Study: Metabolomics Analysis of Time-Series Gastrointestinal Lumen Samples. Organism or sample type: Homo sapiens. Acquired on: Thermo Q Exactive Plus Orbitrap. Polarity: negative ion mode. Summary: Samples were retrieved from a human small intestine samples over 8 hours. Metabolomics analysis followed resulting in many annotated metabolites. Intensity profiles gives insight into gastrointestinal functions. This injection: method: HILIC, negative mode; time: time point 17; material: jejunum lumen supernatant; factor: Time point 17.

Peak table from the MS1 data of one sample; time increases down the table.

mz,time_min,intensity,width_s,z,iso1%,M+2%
226.977,1.38,1.5e5,2,-,-,-
225.011,1.38,1.4e5,2,-,-,-
166.049,1.38,8.5e4,2,-,-,-
188.001,1.38,5.5e5,2,1,5,4
227.091,1.38,1.5e5,2,-,-,-
191.045,1.38,1.1e5,7,-,-,-
283.109,1.38,9.5e4,2,-,-,-
150.054,1.39,1.8e5,2,-,-,-
258.006,1.39,1.4e5,3,-,-,-
295.025,1.39,9.4e4,2,-,-,-
401.162,1.39,7.4e4,2,-,-,-
132.866,1.40,4.0e5,3,-,-,-
372.111,1.40,2.5e5,3,1,19,-
535.308,1.40,8.0e4,2,-,-,-
244.003,1.41,6.6e5,4,2,23,-
160.039,1.41,5.5e5,3,-,-,-
134.893,1.41,2.4e5,3,-,-,-
153.867,1.41,1.4e5,10,-,-,-
98.937,1.41,1.1e5,6,-,-,-
297.954,1.41,1.0e5,3,-,-,-
261.978,1.41,9.4e4,3,-,-,-
60.000,1.41,9.3e4,2,-,-,-
155.864,1.41,8.5e4,12,-,-,-
278.152,1.42,7.1e5,2,1,16,32
227.996,1.42,5.4e5,2,1,7,-
215.127,1.42,4.8e5,2,1,11,-
122.034,1.42,2.4e5,2,-,-,-
68.013,1.42,1.8e5,4,-,-,-
310.162,1.42,1.7e5,2,-,-,-
60.543,1.42,1.6e5,2,-,-,-
218.995,1.42,1.5e5,2,-,-,-
534.072,1.42,1.4e5,3,1,15,-
219.013,1.42,1.2e5,2,-,-,-
300.133,1.42,1.1e5,2,-,-,-
506.041,1.42,1.0e5,3,-,-,-
60.544,1.42,1.0e5,2,-,-,-
409.058,1.42,8.7e4,3,-,-,-
136.890,1.42,8.2e4,5,-,-,-
208.984,1.42,7.6e4,2,-,-,-
368.079,1.43,3.4e5,2,1,15,4
101.932,1.43,2.8e5,7,1,7,-
370.095,1.43,1.2e5,2,1,9,-
457.152,1.43,7.8e4,2,-,-,-
369.172,1.44,3.9e5,2,1,22,5
203.000,1.44,1.8e5,2,-,-,-
131.070,1.44,1.2e5,2,-,-,-
144.922,1.44,5.4e5,2,1,1,-
217.016,1.44,1.8e5,2,1,11,-
373.131,1.44,1.5e5,2,1,20,-
293.015,1.44,9.1e4,2,1,16,-
112.984,1.44,5.6e5,3,-,-,-
92.926,1.44,1.2e5,4,-,-,-
116.919,1.44,1.2e5,10,1,8,11
535.308,1.44,1.0e5,2,1,32,-
94.923,1.44,8.5e4,3,-,-,-
152.985,1.44,8.4e4,1,-,-,-
157.049,1.45,5.2e5,2,1,6,-
113.059,1.45,1.3e5,2,-,-,-
100.959,1.46,3.3e5,2,-,-,-
188.985,1.46,2.6e5,2,-,-,-
168.029,1.46,1.2e5,4,1,5,-
323.058,1.46,7.7e4,2,1,17,-
131.070,1.47,6.7e5,2,1,6,-
201.112,1.47,5.3e5,2,1,10,-
465.320,1.47,2.3e5,2,1,27,-
264.136,1.47,2.1e5,2,1,15,38
125.023,1.47,7.9e4,3,-,-,-
455.291,1.47,7.7e4,2,-,-,-
192.980,1.48,5.9e5,2,-,-,-
564.083,1.48,1.2e5,2,1,25,-
96.958,1.48,1.1e5,17,-,-,-
397.204,1.48,1.1e5,1,-,-,-
260.006,1.48,9.0e4,2,2,22,-
541.007,1.48,7.8e4,2,1,23,-
89.023,1.48,3.2e5,10,-,-,-
309.043,1.48,1.7e5,1,1,19,-
439.069,1.48,1.4e5,2,1,20,-
393.063,1.48,2.2e5,2,1,22,-
236.006,1.48,1.6e5,2,2,21,-
287.970,1.48,8.3e4,2,-,-,-
518.078,1.48,7.8e4,2,-,-,-
290.102,1.49,1.3e5,2,-,-,-
165.018,1.50,4.7e5,2,-,-,-
138.054,1.50,3.7e5,2,-,-,-
134.893,1.50,1.8e5,5,-,-,-
483.013,1.50,1.8e5,2,-,-,-
121.028,1.50,1.6e5,2,-,-,-
297.999,1.50,1.0e5,2,-,-,-
125.095,1.50,9.8e4,2,-,-,-
255.991,1.50,8.2e4,2,-,-,-
107.036,1.50,7.4e4,2,-,-,-
132.866,1.50,4.3e5,2,-,-,-
139.005,1.50,4.1e5,2,-,-,-
427.178,1.50,3.5e5,2,1,25,-
455.245,1.50,2.9e5,2,-,-,-
503.030,1.50,2.7e5,1,-,-,-
429.048,1.50,2.3e5,2,1,21,-
252.009,1.50,2.1e5,2,-,-,-
188.985,1.50,1.5e5,2,-,-,-
137.023,1.50,1.5e5,2,-,-,-
79.956,1.50,1.5e5,2,-,-,-
129.018,1.50,1.4e5,2,-,-,-
337.037,1.50,1.4e5,2,-,-,-
423.074,1.50,1.1e5,2,-,-,-
389.090,1.50,1.1e5,2,-,-,-
181.990,1.50,9.9e4,2,-,-,-
173.080,1.51,5.6e5,2,-,-,-
115.075,1.51,2.7e5,2,-,-,-
471.015,1.51,2.5e5,1,-,-,-
159.065,1.51,2.3e5,2,-,-,-
182.044,1.51,1.7e5,2,-,-,-
495.331,1.51,1.1e5,2,-,-,-
258.007,1.51,1.0e5,3,-,-,-
243.991,1.51,1.0e5,1,-,-,-
60.503,1.51,7.9e4,2,-,-,-
294.137,1.52,3.2e5,1,-,-,-
112.998,1.52,2.2e5,2,-,-,-
513.287,1.52,1.8e5,2,-,-,-
191.045,1.52,1.7e5,2,-,-,-
300.139,1.52,1.5e5,1,-,-,-
457.025,1.52,1.5e5,1,-,-,-
502.083,1.52,1.4e5,1,-,-,-
371.188,1.52,1.1e5,1,-,-,-
441.284,1.52,1.1e5,1,-,-,-
163.023,1.52,9.7e4,1,-,-,-
209.055,1.52,9.6e4,2,1,19,-
213.112,1.52,9.2e4,1,-,-,-
160.039,1.52,8.3e4,2,-,-,-
413.162,1.53,6.6e5,2,1,21,-
515.303,1.53,3.6e5,1,1,33,-
551.303,1.53,3.1e5,2,1,34,-
469.225,1.53,2.1e5,1,-,-,-
329.113,1.53,1.4e5,2,-,-,-
209.080,1.53,7.6e4,2,-,-,-
311.102,1.53,7.4e4,1,-,-,-
511.326,1.53,7.4e4,2,1,36,-
255.113,1.53,1.1e5,3,1,17,-
160.840,1.53,9.0e4,9,-,-,-
145.049,1.53,8.7e4,2,-,-,-
162.837,1.53,8.0e4,12,-,-,-
222.089,1.53,7.7e4,1,-,-,-
197.806,1.54,1.1e5,43,-,-,-
251.058,1.54,1.0e5,1,-,-,-
211.096,1.54,9.9e4,2,-,-,-
195.809,1.54,9.8e4,18,-,-,-
211.046,1.54,1.6e5,1,-,-,-
94.923,1.54,9.3e4,1,-,-,-
98.023,1.55,1.9e5,1,1,4,-
193.060,1.55,1.7e5,2,1,11,-
248.921,1.55,1.1e5,5,-,-,-
115.919,1.55,6.2e5,2,-,-,-
119.945,1.55,1.4e5,1,-,-,-
255.821,1.55,7.6e4,54,-,-,-
92.926,1.55,2.3e5,2,-,-,-
146.964,1.56,9.2e4,4,-,-,-
95.023,1.56,1.2e5,1,-,-,-
102.955,1.56,7.8e4,2,-,-,-
115.919,1.57,7.0e5,1,-,-,-
144.922,1.57,4.3e5,1,-,-,-
119.945,1.57,1.5e5,1,-,-,-
273.043,1.57,1.1e5,4,-,-,-
112.984,1.57,5.0e5,4,-,-,-
116.919,1.58,1.0e5,1,-,-,-
140.984,1.58,1.1e5,19,-,-,-
199.027,1.59,1.8e5,2,-,-,-
188.998,1.59,9.9e4,2,-,-,-
96.958,1.59,8.4e4,1,-,-,-
160.934,1.59,2.2e5,40,-,-,-
119.945,1.59,1.3e5,6,-,-,-
102.955,1.59,8.2e4,4,-,-,-
116.927,1.60,4.4e5,10,-,-,-
134.893,1.60,1.3e5,1,-,-,-
99.924,1.60,7.9e4,40,-,-,-
144.922,1.61,6.0e5,3,1,2,-
157.049,1.61,1.9e5,5,1,10,-
134.893,1.61,1.5e5,5,-,-,-
116.919,1.61,1.3e5,18,-,-,-
112.984,1.62,5.1e5,3,1,3,-
94.923,1.62,1.9e5,6,-,-,-
261.006,1.62,1.5e5,6,1,10,-
92.926,1.62,2.8e5,9,-,-,-
65.013,1.62,2.7e5,10,-,-,-
101.932,1.62,2.4e5,9,-,-,-
84.008,1.62,1.8e5,2,-,-,-
581.239,1.62,9.8e4,6,1,40,-
117.054,1.63,4.2e5,2,-,-,-
144.922,1.64,5.6e5,4,-,-,-
138.054,1.64,2.0e5,4,1,8,-
117.054,1.65,5.5e5,1,1,6,-
112.984,1.66,4.5e5,3,-,-,-
83.023,1.66,1.7e5,1,-,-,-
129.018,1.66,1.7e5,1,-,-,-
97.064,1.67,8.2e4,3,-,-,-
159.065,1.67,7.6e4,3,-,-,-
258.991,1.68,6.1e5,7,1,11,5
173.080,1.68,5.5e5,5,-,-,-
82.952,1.68,2.4e5,4,-,-,-
84.950,1.68,7.8e4,6,-,-,-
137.023,1.68,2.0e5,6,-,-,-
134.893,1.71,1.4e5,2,-,-,-
